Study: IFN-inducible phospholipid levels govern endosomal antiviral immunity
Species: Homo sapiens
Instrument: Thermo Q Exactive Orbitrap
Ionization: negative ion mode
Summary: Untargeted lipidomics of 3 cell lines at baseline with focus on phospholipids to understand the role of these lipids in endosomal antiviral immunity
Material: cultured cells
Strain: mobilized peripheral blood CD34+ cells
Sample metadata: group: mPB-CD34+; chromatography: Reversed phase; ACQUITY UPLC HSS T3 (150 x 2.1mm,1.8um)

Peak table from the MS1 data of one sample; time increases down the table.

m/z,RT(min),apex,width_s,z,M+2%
440.153,6.67,7.5e3,8,-,-
172.830,6.67,7.2e3,16,-,-
571.196,6.67,6.5e3,11,-,-
503.131,6.67,6.1e3,6,-,-
737.463,6.67,5.9e3,6,-,-
557.335,6.67,5.8e3,8,-,-
464.172,6.67,5.7e3,9,-,-
237.187,6.67,5.7e3,84,-,-
597.168,6.67,5.5e3,11,-,-
245.896,6.67,5.5e3,14,-,-
1057.655,6.67,4.9e3,6,-,-
585.212,6.67,4.9e3,8,-,-
268.237,6.67,4.5e3,37,-,-
197.082,6.67,4.3e3,6,-,-
673.360,6.67,4.3e3,8,-,-
284.196,6.67,4.1e3,13,-,-
1165.989,6.67,4.1e3,4,-,-
211.098,6.67,3.9e3,6,-,-
397.160,6.68,2.6e4,9,-,-
183.012,6.68,2.4e4,13,-,-
506.182,6.68,8.4e3,12,-,-
588.333,6.68,7.8e3,3,-,-
602.349,6.68,7.7e3,4,-,-
497.191,6.68,7.3e3,11,-,-
515.164,6.68,7.1e3,13,-,-
475.201,6.68,6.7e3,4,-,-
217.879,6.68,5.8e3,16,-,-
317.892,6.68,5.5e3,18,-,-
195.139,6.68,5.3e3,75,-,-
242.874,6.68,5.1e3,30,-,-
257.213,6.68,5.0e3,27,-,-
166.993,6.68,3.9e3,25,-,-
1013.630,6.70,5.5e3,7,-,-
214.190,6.71,1.6e4,426,-,-
437.109,6.71,6.9e3,11,-,-
232.062,6.71,6.0e3,14,-,-
258.902,6.72,5.9e3,30,-,-
557.180,6.72,5.0e3,13,-,-
158.893,6.72,4.1e3,33,-,-
585.367,6.72,4.1e3,6,-,-
171.958,6.73,5.4e3,130,-,-
398.163,6.73,5.1e3,13,-,-
343.204,6.73,4.7e3,11,-,-
443.303,6.73,4.5e3,4,-,-
299.160,6.73,4.4e3,23,-,-
176.859,6.73,4.3e3,12,-,-
150.067,6.74,2.3e4,3,-,-
578.349,6.74,6.3e3,3,-,-
296.261,6.74,5.2e3,22,-,-
243.161,6.74,4.8e3,27,-,-
212.104,6.74,4.7e3,15,-,-
192.114,6.74,4.3e3,18,-,-
295.138,6.74,4.1e3,9,-,-
969.603,6.75,7.5e3,6,1,-
983.620,6.75,6.9e3,6,-,-
236.871,6.75,5.1e3,6,-,-
450.264,6.75,5.1e3,3,-,-
160.072,6.75,4.4e3,10,-,-
367.233,6.76,9.9e3,12,-,-
220.996,6.76,4.1e3,17,-,-
255.248,6.77,6.5e3,16,-,-
150.067,6.78,1.7e4,8,-,-
285.245,6.78,7.2e3,17,-,-
1165.991,6.78,5.5e3,4,-,-
403.130,6.78,5.3e3,46,-,-
288.949,6.78,5.3e3,44,-,-
195.114,6.78,4.9e3,13,-,-
473.172,6.78,4.6e3,18,-,-
303.962,6.78,4.1e3,21,-,-
354.221,6.78,3.9e3,3,-,-
925.579,6.80,9.0e3,7,1,-
461.155,6.80,7.1e3,31,-,-
325.166,6.80,4.6e3,5,-,-
621.323,6.80,2.2e4,4,1,-
669.379,6.80,1.0e4,4,-,-
939.594,6.80,8.7e3,7,1,-
366.995,6.80,4.7e3,44,-,-
306.908,6.82,4.9e3,14,-,-
255.089,6.82,4.2e3,26,-,-
279.165,6.82,4.2e3,5,-,-
186.122,6.82,4.1e3,87,-,-
511.185,6.82,4.0e3,6,-,-
895.568,6.83,1.4e4,6,1,-
881.553,6.83,1.3e4,6,1,-
559.307,6.83,5.2e3,2,-,-
171.027,6.83,5.1e3,55,-,-
500.281,6.84,1.6e4,4,1,-
509.291,6.84,6.5e3,6,-,-
255.161,6.84,5.0e3,20,-,-
453.954,6.84,4.5e3,5,-,-
166.993,6.84,3.9e3,4,-,-
184.098,6.84,3.9e3,12,-,-
524.281,6.86,7.3e3,3,-,-
255.223,6.86,5.1e3,44,-,-
193.087,6.86,4.1e3,66,-,-
418.216,6.87,2.3e4,18,-,-
160.978,6.87,3.9e3,15,-,-
851.541,6.88,1.9e4,6,1,-
297.208,6.88,4.8e3,30,-,-
210.932,6.88,4.6e3,47,-,-
162.067,6.88,3.9e3,8,-,-
265.182,6.88,3.8e3,12,-,-
588.334,6.89,2.2e4,4,1,-
602.349,6.89,2.1e4,4,1,-
583.330,6.89,1.2e4,4,-,-
291.198,6.89,5.0e3,4,-,-
355.287,6.89,4.1e3,7,-,-
837.526,6.90,1.4e4,8,1,-
311.188,6.90,4.1e3,9,-,-
429.287,6.91,2.3e4,7,1,-
289.947,6.91,5.8e3,30,-,-
207.114,6.91,4.1e3,14,-,-
297.145,6.92,4.1e3,40,-,-
299.007,6.92,4.0e3,26,-,-
793.500,6.94,1.5e4,7,1,-
807.515,6.95,1.7e4,8,1,-
1465.971,6.95,5.8e3,22,-,-
371.950,6.95,4.3e3,9,-,-
352.980,6.95,4.1e3,19,-,-
571.351,6.95,1.4e4,5,1,-
449.329,6.95,7.1e3,15,-,-
217.076,6.95,4.0e3,32,-,-
160.072,6.95,3.8e3,9,-,-
192.911,6.96,5.7e3,19,-,-
221.082,6.96,4.3e3,18,-,-
366.995,6.96,3.9e3,26,-,-
313.240,6.97,2.2e4,6,1,-
578.349,6.97,1.7e4,4,1,-
585.367,6.97,9.5e3,6,-,-
223.171,6.97,4.7e3,7,-,-
183.077,6.97,4.4e3,67,-,-
262.977,6.97,4.1e3,18,-,-
314.970,6.97,4.0e3,25,-,-
295.139,6.97,3.9e3,8,-,-
564.333,6.98,1.7e4,4,1,-
749.473,6.98,1.6e4,6,1,-
448.139,6.98,5.1e3,48,-,-
221.155,6.98,4.0e3,30,-,-
763.489,6.99,1.8e4,8,1,-
339.328,6.99,4.3e3,19,-,-
411.167,6.99,4.1e3,7,-,-
225.125,6.99,4.0e3,11,-,-
200.137,6.99,3.9e3,17,-,-
165.041,7.01,2.6e4,4,-,-
251.115,7.01,4.0e3,30,-,-
150.067,7.02,2.1e4,5,-,-
255.136,7.02,5.7e3,6,-,-
379.281,7.02,5.6e3,9,-,-
257.213,7.02,5.2e3,44,-,-
191.094,7.02,4.5e3,6,-,-
153.092,7.02,4.1e3,13,-,-
192.114,7.02,3.9e3,4,-,-
251.203,7.03,1.5e4,17,-,-
179.082,7.03,4.3e3,24,-,-
309.281,7.03,3.9e3,9,-,-
513.312,7.04,3.4e4,4,-,-
255.248,7.04,5.8e3,17,-,-
583.355,7.04,4.6e3,4,-,-
217.110,7.04,4.5e3,5,-,-
241.120,7.04,4.5e3,14,-,-
719.462,7.05,2.0e4,6,1,-
311.137,7.05,4.5e3,23,-,-
295.139,7.06,4.6e3,44,-,-
557.339,7.07,2.1e4,5,1,-
705.446,7.07,1.1e4,6,1,-
232.966,7.07,6.7e3,46,-,-
1380.996,7.07,6.4e3,25,-,-
1281.005,7.07,4.5e3,6,-,-
181.087,7.08,4.7e3,64,-,-
162.931,7.08,4.0e3,33,-,-
164.895,7.08,3.9e3,4,-,-
675.436,7.09,1.2e4,8,1,-
601.366,7.09,1.1e4,3,-,-
303.962,7.09,5.0e3,26,-,-
283.249,7.09,4.2e3,26,-,-
599.382,7.09,3.9e3,4,-,-
453.954,7.09,3.8e3,9,-,-
255.223,7.10,4.9e3,54,-,-
528.275,7.10,4.6e3,3,-,-
421.300,7.10,4.2e3,17,-,-
300.264,7.10,4.0e3,8,-,-
195.103,7.10,3.9e3,23,-,-
351.223,7.12,3.5e4,5,1,-
363.223,7.12,1.5e4,4,-,-
661.419,7.12,6.7e3,6,-,-
650.406,7.12,6.3e3,3,-,-
222.125,7.12,3.8e3,7,-,-
476.280,7.13,1.4e4,4,-,-
265.182,7.13,3.8e3,6,-,-
209.130,7.14,4.9e3,11,-,-
255.136,7.14,4.2e3,18,-,-
193.098,7.14,3.8e3,11,-,-
150.067,7.15,1.8e4,6,-,-
160.072,7.15,4.3e3,6,-,-
411.167,7.15,4.2e3,25,-,-
188.083,7.15,3.8e3,19,-,-
431.228,7.16,8.9e3,18,-,-
242.185,7.16,5.2e3,66,-,-
170.082,7.16,4.7e3,20,-,-
631.409,7.16,6.7e3,7,1,-
